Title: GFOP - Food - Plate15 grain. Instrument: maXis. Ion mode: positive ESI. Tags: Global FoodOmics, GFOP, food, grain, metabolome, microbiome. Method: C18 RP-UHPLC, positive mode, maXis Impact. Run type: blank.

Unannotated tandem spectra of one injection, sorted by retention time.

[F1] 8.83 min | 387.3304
intense: 124.9994	184.0735	236.2367
moderate: 86.0923	237.2408	250.2526	264.2655	354.3783
faint: 251.2510

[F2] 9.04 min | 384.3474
intense: 184.0728	236.2369
moderate: 124.9975	185.0808	236.1889	250.2543
faint: 86.0994

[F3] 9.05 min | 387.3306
intense: 184.0733	236.2375
moderate: 125.0014	185.0754	237.2415	250.2524
faint: 86.0957

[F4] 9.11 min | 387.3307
intense: 184.0730	236.2378
moderate: 86.0958	124.9994	237.2424	250.2543

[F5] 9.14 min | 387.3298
intense: 184.0730	236.2373
moderate: 125.0001	237.2406	250.2513	354.3755
faint: 86.0977

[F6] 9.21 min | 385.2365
intense: 184.0731	236.2372
moderate: 86.0956	125.0002	185.0773	237.2427	250.2511

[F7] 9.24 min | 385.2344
intense: 184.0735	236.2376
moderate: 86.0979	125.0005	185.0741	250.2543
faint: 237.2429

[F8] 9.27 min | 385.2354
intense: 184.0735	236.2385
moderate: 125.0007	237.2401	250.2519	354.3771
faint: 185.0770

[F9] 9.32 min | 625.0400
intense: 622.0287
moderate: 540.0058	623.0311
faint: 477.9893	558.0168

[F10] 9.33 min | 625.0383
intense: 622.0287
moderate: 540.0057	623.0319
faint: 477.9887

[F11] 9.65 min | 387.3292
intense: 184.0739	236.2377
moderate: 86.0968	124.9990	185.0750	237.2412	250.2520

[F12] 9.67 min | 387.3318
intense: 184.0731	236.2370
moderate: 124.9994	185.0766	237.2402	250.2541

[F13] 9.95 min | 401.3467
intense: 184.0728	264.2690
moderate: 86.0970	124.9995	185.0763	250.2520	262.2533	263.2550	264.2367	265.2675	399.3067

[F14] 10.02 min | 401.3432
intense: 184.0727	264.2675
moderate: 86.0983	124.9994	184.0453	250.2494	251.2523	262.2557	265.2700	399.3073

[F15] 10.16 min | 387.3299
intense: 184.0725	236.2362
moderate: 125.0000	237.2388	250.2503
faint: 354.3731

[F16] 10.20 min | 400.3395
intense: 184.0740	264.2679
moderate: 124.9991	185.0794	250.2525	262.2504
faint: 263.2585	265.2744

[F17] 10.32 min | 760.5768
intense: 184.0734	307.2624
moderate: 123.1164	133.0890	177.1124	245.2244	263.2353	264.2340	308.2617	657.3763	701.3994
faint: 166.0901	179.1456

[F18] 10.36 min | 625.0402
intense: 622.0292
moderate: 540.0059	623.0319
faint: 477.9893	558.0166

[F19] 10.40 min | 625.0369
intense: 622.0291
moderate: 540.0062	623.0316

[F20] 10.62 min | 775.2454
intense: 184.0724	307.2644
moderate: 245.2282	263.2343	308.2660
faint: 133.0862	147.1157	450.2433

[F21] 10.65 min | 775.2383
intense: 184.0731	307.2643
moderate: 133.0896	185.0750	245.2277	263.2356	308.2633
faint: 109.0995	149.1352	177.1128	188.1039

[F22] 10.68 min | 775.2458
intense: 184.0737	307.2633
moderate: 89.0616	133.0855	144.0746	161.1345	185.0783	245.2243	263.2318	308.2661	450.2496	701.3945	721.4930	773.6550
faint: 309.2770	461.2672

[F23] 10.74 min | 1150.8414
intense: 263.2351	307.2641	308.2644	1150.8428
moderate: 133.0870	167.1433	177.1125	188.1029	211.1712	245.2259	264.2397	281.2524	282.2465	305.2463	309.2714	570.3582	570.8588	833.4753	834.4806	1139.7220	1140.7104
faint: 97.1037	151.0968	151.1145	239.1502	701.4122	1141.7495

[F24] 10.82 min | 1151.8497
intense: 307.2638	308.2666	1151.8444
moderate: 133.0844	177.1125	245.2275	263.2367	264.2361	281.2498	570.3663	570.8732	571.3716	833.4645	834.4828	877.5139	1139.7294	1140.7426
faint: 89.0601	97.1048	111.1146	121.1025	149.1344	163.1479	165.1626	239.1494	305.2458	351.2870	583.8457	657.3735

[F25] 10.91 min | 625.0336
intense: 622.0285
moderate: 540.0053	623.0311

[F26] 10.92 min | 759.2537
intense: 133.0857	263.2362	307.2638
moderate: 89.0615	109.1030	123.1176	135.1179	144.0771	147.1147	166.0909	177.1080	188.0961	221.1387	245.2238	283.1782	308.2656	309.2743	657.3751	701.3936	745.4265
faint: 95.0842	97.1031	121.0977	149.1300	165.1646	179.1469	184.0765	207.1732	211.1707	246.2334	264.2377	289.2506	341.2334	437.2314	439.2503	559.3458

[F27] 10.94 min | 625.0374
intense: 622.0286
moderate: 540.0057	623.0314

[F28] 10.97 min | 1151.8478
intense: 263.2377	307.2628	833.4665	1151.8461
moderate: 95.0864	133.0867	166.0899	177.1147	179.1413	188.1024	245.2250	281.2465	308.2664	570.3688	570.8743	834.4746	877.5026	1139.7336	1140.7289
faint: 123.1147	125.1350	246.2338	254.1439	264.2373	282.2546	309.2719	1141.7163

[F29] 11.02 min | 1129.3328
intense: 245.2270	263.2379	307.2629	308.2652	1129.3345
moderate: 89.0594	133.0906	149.1341	165.1248	195.1249	239.1485	264.2395	417.2403	548.3505	548.8605	789.4459	791.4543	833.4719	1095.7040	1096.7257
faint: 139.1496	177.1154	185.1544	309.2731

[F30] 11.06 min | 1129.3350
intense: 263.2371	307.2634	1129.3344
moderate: 133.0873	151.1015	245.2278	246.2275	281.2481	308.2629	363.2462	548.3523	789.4467	790.4514	1095.6995	1096.7076
faint: 309.2760	351.2901	548.8560	1127.7972

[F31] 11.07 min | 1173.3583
intense: 263.2375	307.2630	308.2666	1173.3574
moderate: 133.0865	144.0770	177.1131	232.1319	245.2258	281.2452	309.2776	592.3831	592.8809	833.4713	877.5019	878.4995
faint: 89.0608	163.1469	165.1305	166.0904	289.2577

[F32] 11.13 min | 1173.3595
intense: 263.2375	307.2628	308.2664	1173.3611
moderate: 133.0839	166.0883	175.1486	232.1268	245.2267	264.2413	281.2478	309.2748	561.5005	592.3825	592.8822	877.4995	878.4966
faint: 179.1413	193.1626	282.2521	570.3649	833.4700

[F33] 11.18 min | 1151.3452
intense: 263.2358	307.2620	1151.3448
moderate: 133.0890	245.2257	264.2386	281.2475	308.2652	570.3691	570.8682	833.4728	1139.7260
faint: 111.1178	125.1329	135.1169	144.0764	147.1179	165.1254	166.0881	177.1144	188.1026	246.2304	309.2711	561.4878	571.3680	601.4758	657.3651	834.4728	835.4734	877.5023	1140.7260	1141.7213

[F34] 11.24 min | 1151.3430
intense: 263.2364	307.2634	1151.3461
moderate: 133.0877	245.2255	264.2403	281.2484	308.2666	570.3702	570.8682	571.3732	833.4710	834.4724	1139.7355	1140.7313
faint: 111.1181	125.1339	166.0897	175.1519	179.1433	189.1643	193.1604	210.1161	232.1281	246.2278	282.2476	309.2710	561.4810	835.4916	877.4990

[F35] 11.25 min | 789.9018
intense: 307.2635	789.9041
moderate: 133.0892	151.1132	153.1231	161.1316	175.1452	177.1125	184.0756	245.2256	263.2392	308.2680	309.2768	409.2961	410.3025	428.2352	472.2620	472.7591	473.2551	525.2852	559.3491	559.8444	601.4813	603.3654	603.8743	625.3812	689.5200	699.4619	699.9655	743.4974	743.9919

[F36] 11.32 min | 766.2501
intense: 245.2293	263.2363	307.2621	450.2430	450.7447	581.3562	581.8590	721.4773	721.9786
moderate: 95.0868	97.1007	109.0987	111.1193	121.1031	133.0868	137.1003	147.1198	161.1337	163.1494	166.0910	175.1460	177.1116	179.1435	246.2319	264.2405	308.2666	428.2382	451.2487	481.3366	519.2912	526.2959	533.3120	582.3676	582.8625	722.4769	722.9825

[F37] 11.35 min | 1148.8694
intense: 263.2368	307.2637	833.4731
moderate: 179.1405	245.2252	264.2400	281.2487	308.2674	309.2737	570.3685	570.8737	571.3696	834.4773	877.4967	1139.7220	1140.7321
faint: 133.0879	193.1589	561.4870

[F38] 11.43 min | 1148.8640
intense: 263.2385	307.2641	833.4737
moderate: 97.1027	111.1171	133.0876	188.1030	245.2254	246.2322	264.2395	281.2452	308.2679	561.4831	570.3687	570.8694	834.4717	835.4722	877.5016	1139.7355	1140.7177
faint: 135.1153	144.0775	167.1418	177.1128	179.1459	282.2507	309.2754	601.4841	1001.7166

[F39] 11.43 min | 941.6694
intense: 307.2623	308.2681	941.6637
moderate: 95.0862	133.0888	149.1311	177.1114	239.1488	245.2239	263.2380	264.2420	309.2788	310.2853	816.4882	816.9969	817.5160	818.0059	821.5958	839.0034	839.5112	939.8951	940.1421
faint: 89.0584	123.1163	321.2399	938.6605

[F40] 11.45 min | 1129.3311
intense: 263.2363	307.2641	1129.3318
moderate: 245.2267	264.2403	281.2474	308.2670	548.3549	601.4771	789.4482	1095.6938	1127.7882
faint: 125.1352	165.1649	167.1477	177.1087	179.1432	179.1814	193.1598	210.1170	232.1266	246.2329	282.2540	309.2751	548.8548	549.3655	569.3148	602.4790	657.3578	699.4626	790.4457	833.4662	881.7427	980.2125	1096.7043
